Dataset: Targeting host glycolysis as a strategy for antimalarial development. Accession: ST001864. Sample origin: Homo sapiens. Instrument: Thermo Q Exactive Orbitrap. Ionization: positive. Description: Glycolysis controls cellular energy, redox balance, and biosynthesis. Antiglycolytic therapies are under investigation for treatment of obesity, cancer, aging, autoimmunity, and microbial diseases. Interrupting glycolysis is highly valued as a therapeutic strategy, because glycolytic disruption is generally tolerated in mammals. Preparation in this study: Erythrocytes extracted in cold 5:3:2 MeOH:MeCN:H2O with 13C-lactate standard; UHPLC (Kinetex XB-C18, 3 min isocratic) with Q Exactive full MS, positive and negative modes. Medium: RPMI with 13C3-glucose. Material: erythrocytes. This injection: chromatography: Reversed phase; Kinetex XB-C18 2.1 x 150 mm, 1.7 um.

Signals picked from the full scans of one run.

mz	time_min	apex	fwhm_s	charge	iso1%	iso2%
146.986	1.36	1.1e6	11	-	-	-
79.043	1.36	1.0e6	10	-	-	-
137.503	1.36	1.0e6	6	-	-	-
78.998	1.36	5.7e5	8	-	-	-
421.317	1.36	3.6e5	5	-	-	-
272.977	1.36	2.2e5	7	-	-	-
153.010	1.36	2.1e5	11	-	-	-
247.144	1.37	1.6e6	9	1	28	-
81.015	1.37	1.6e6	16	-	-	-
79.046	1.37	7.0e5	6	-	-	-
393.019	1.37	6.8e5	7	-	-	-
177.006	1.37	6.4e5	10	-	-	-
161.027	1.37	5.6e5	13	-	-	-
390.010	1.37	5.1e5	8	-	-	-
79.110	1.37	4.1e5	6	-	-	-
271.974	1.37	3.7e5	4	-	-	-
146.007	1.38	3.4e6	13	-	-	-
145.489	1.38	5.1e5	3	-	-	-
188.026	1.39	7.8e5	6	-	-	-
274.103	1.39	4.1e5	6	-	-	-
241.991	1.39	2.1e5	10	-	-	-
79.022	1.40	4.2e9	2	1	2	5
146.487	1.40	1.0e6	12	-	-	-
160.497	1.40	5.2e5	7	-	-	-
80.021	1.41	3.6e7	16	1	2	14
137.002	1.41	1.8e7	12	-	-	-
159.031	1.41	1.8e7	7	-	-	-
123.055	1.41	1.1e7	5	-	-	-
144.988	1.41	7.4e6	11	-	-	-
137.999	1.41	2.3e6	12	-	-	-
145.988	1.41	2.2e6	12	-	-	-
150.951	1.41	1.7e6	11	-	-	-
133.032	1.41	1.0e6	11	-	-	-
140.010	1.41	9.7e5	4	-	-	-
184.995	1.41	8.9e5	8	-	-	-
319.001	1.41	7.1e5	11	-	-	-
143.990	1.41	6.5e5	6	-	-	-
269.968	1.41	5.9e5	7	-	-	-
213.963	1.41	5.4e5	11	-	-	-
418.059	1.41	2.3e5	8	-	-	-
83.017	1.42	9.1e5	23	-	-	-
219.010	1.42	7.2e5	9	-	-	-
74.097	1.42	3.8e5	5	-	-	-
118.508	1.44	7.1e5	4	-	-	-
79.001	1.44	6.9e5	11	-	-	-
242.983	1.44	5.2e5	4	-	-	-
228.965	1.44	4.0e5	11	-	-	-
176.510	1.44	3.6e5	11	-	-	-
131.118	1.45	9.3e6	12	-	-	-
81.020	1.45	1.5e6	11	-	-	-
287.978	1.45	1.1e6	9	-	-	-
153.489	1.45	1.0e6	6	-	-	-
167.487	1.45	8.2e5	13	-	-	-
209.964	1.45	7.4e5	7	-	-	-
148.992	1.45	5.6e5	7	-	-	-
147.005	1.45	5.1e5	8	-	-	-
167.499	1.45	4.5e5	9	-	-	-
191.977	1.45	4.0e5	12	-	-	-
204.000	1.45	3.7e5	3	-	-	-
259.983	1.45	3.5e5	3	-	-	-
240.987	1.46	4.7e6	17	-	-	-
256.960	1.46	3.0e6	17	-	-	-
162.974	1.46	1.4e6	38	-	-	-
258.960	1.46	1.3e6	6	-	-	-
79.003	1.46	1.3e6	7	-	-	-
259.958	1.46	9.2e5	13	-	-	-
245.967	1.46	7.9e5	11	-	-	-
180.984	1.46	6.1e5	34	-	-	-
260.956	1.46	5.9e5	9	-	-	-
217.014	1.46	5.7e5	7	-	-	-
264.968	1.46	5.2e5	11	-	-	-
221.005	1.46	3.9e5	4	-	-	-
275.958	1.47	3.4e5	6	-	-	-
79.030	1.48	1.9e6	8	-	-	-
79.037	1.48	7.2e5	23	-	-	-
78.990	1.48	3.3e5	7	-	-	-
273.962	1.49	1.6e6	11	-	-	-
79.032	1.49	1.1e6	8	-	-	-
79.008	1.49	8.6e5	9	-	-	-
81.018	1.50	1.5e8	8	-	-	-
80.021	1.50	2.7e7	13	-	-	-
65.994	1.50	1.0e6	12	-	-	-
79.022	1.52	3.1e9	4	-	-	-
157.029	1.52	7.0e5	4	-	-	-
274.103	1.53	3.1e5	3	-	-	-
278.080	1.53	2.5e5	6	-	-	-
301.957	1.54	1.3e6	9	-	-	-
76.040	1.54	4.9e5	4	-	-	-
664.115	1.54	3.5e5	9	-	-	-
158.041	1.54	2.3e5	6	-	-	-
123.055	1.55	5.7e7	3	1	6	-
150.058	1.55	3.1e6	3	-	-	-
137.046	1.55	1.7e6	3	-	-	-
338.101	1.55	1.6e6	4	-	-	-
120.048	1.55	1.0e6	14	-	-	-
204.123	1.55	7.9e5	3	-	-	-
223.944	1.55	7.1e5	11	-	-	-
133.032	1.55	6.7e5	2	-	-	-
124.053	1.55	4.0e5	3	-	-	-
79.022	1.56	2.6e9	3	-	-	-
178.946	1.56	6.7e5	42	-	-	-
80.051	1.56	2.3e5	3	-	-	-
332.562	1.58	2.3e5	5	-	-	-
81.018	1.59	9.6e7	3	-	-	-
195.949	1.59	9.6e5	15	-	-	-
116.006	1.59	7.7e5	16	-	-	-
127.513	1.59	5.4e5	7	-	-	-
167.954	1.59	2.1e5	3	-	-	-
107.000	1.61	9.9e5	21	-	-	-
93.038	1.61	6.5e5	16	-	-	-
354.096	1.61	4.7e5	6	-	-	-
196.957	1.61	3.3e5	6	-	-	-
145.988	1.61	3.1e5	5	-	-	-
136.076	1.62	8.9e5	21	-	-	-
79.022	1.63	1.9e9	3	-	-	-
76.040	1.63	6.7e5	3	-	-	-
346.047	1.64	1.3e6	8	1	14	8
97.512	1.64	1.1e6	39	-	-	-
348.070	1.64	8.5e5	12	1	18	-
188.071	1.64	7.7e5	23	-	-	-
346.037	1.64	5.3e5	8	-	-	-
165.055	1.64	4.6e5	22	-	-	-
653.122	1.64	3.6e5	4	-	-	-
362.010	1.64	2.2e5	4	-	-	-
308.091	1.65	1.0e8	6	1	11	4
615.174	1.65	2.3e6	6	1	26	9
330.073	1.65	1.7e6	8	1	14	-
91.022	1.65	7.1e5	16	-	-	-
233.059	1.65	6.8e5	6	-	-	-
424.052	1.65	4.4e5	6	-	-	-
439.016	1.65	4.2e5	5	-	-	-
324.402	1.65	2.8e5	6	-	-	-
290.134	1.66	3.0e6	6	1	13	-
179.048	1.66	1.4e6	7	-	-	-
84.082	1.66	5.5e5	35	-	-	-
76.023	1.66	3.0e5	6	-	-	-
291.064	1.66	2.7e5	5	-	-	-
77.022	1.66	2.5e5	3	-	-	-
182.081	1.68	2.2e6	21	-	-	-
162.022	1.68	3.1e5	5	-	-	-
233.982	1.70	3.6e5	6	-	-	-
267.969	1.70	2.2e5	6	-	-	-
113.009	1.70	2.2e5	4	-	-	-
183.084	1.71	2.1e5	7	-	-	-
79.022	1.72	1.7e9	6	-	-	-
81.018	1.72	8.3e7	8	-	-	-
159.031	1.72	3.7e6	9	-	-	-
118.508	1.72	7.6e5	6	-	-	-
210.116	1.72	4.1e5	14	-	-	-
132.102	1.73	3.9e7	17	1	7	-
86.097	1.73	1.5e7	17	1	6	-
149.023	1.73	3.9e6	26	-	-	-
114.092	1.73	2.4e6	36	-	-	-
174.991	1.73	3.8e5	3	-	-	-
358.046	1.73	3.4e5	3	-	-	-
122.060	1.73	2.5e5	19	-	-	-
320.091	1.74	3.9e6	4	1	14	5
88.507	1.74	8.9e5	33	-	-	-
191.048	1.74	2.9e5	5	-	-	-
342.073	1.74	2.3e5	3	-	-	-
81.020	1.75	5.2e5	9	-	-	-
133.097	1.75	2.3e5	4	-	-	-
209.964	1.75	2.0e5	3	-	-	-
79.030	1.77	1.2e6	3	-	-	-
81.018	1.79	7.2e7	7	-	-	-
79.502	1.79	2.3e5	16	-	-	-
110.020	1.79	2.2e5	12	-	-	-
79.022	1.81	1.2e9	3	-	-	-
79.022	1.84	1.4e9	5	-	-	-
123.056	1.85	2.5e6	24	-	-	-
274.092	1.85	1.2e6	17	-	-	-
229.155	1.85	4.3e5	30	-	-	-
219.973	1.85	2.6e5	11	-	-	-
80.021	1.86	1.1e7	6	-	-	-
109.020	1.86	7.9e5	33	-	-	-
100.015	1.86	7.3e5	25	-	-	-
120.528	1.86	4.5e5	6	-	-	-
204.000	1.86	4.1e5	31	-	-	-
251.069	1.86	4.0e5	11	-	-	-
152.074	1.86	2.8e5	23	-	-	-
98.513	1.87	2.9e5	6	-	-	-
241.154	1.90	8.7e5	32	1	14	-
74.061	1.93	1.2e7	25	-	-	-
79.022	1.94	1.2e9	8	-	-	-
80.021	1.94	8.4e6	4	-	-	-
131.974	1.96	2.7e5	36	-	-	-
233.078	1.96	2.1e5	27	-	-	-
114.092	1.98	2.4e6	6	-	-	-
218.139	1.98	3.9e5	27	-	-	-
79.022	1.99	1.1e9	3	-	-	-
81.018	1.99	5.2e7	6	-	-	-
74.061	2.00	1.4e7	10	-	-	-
115.964	2.00	2.9e5	38	-	-	-
122.060	2.00	2.2e5	5	-	-	-
79.022	2.01	8.8e8	8	-	-	-
172.977	2.01	2.7e5	34	-	-	-
303.058	2.02	2.0e5	24	-	-	-
98.513	2.03	3.5e5	4	-	-	-
100.511	2.03	2.4e5	20	-	-	-
113.964	2.04	1.1e6	28	-	-	-
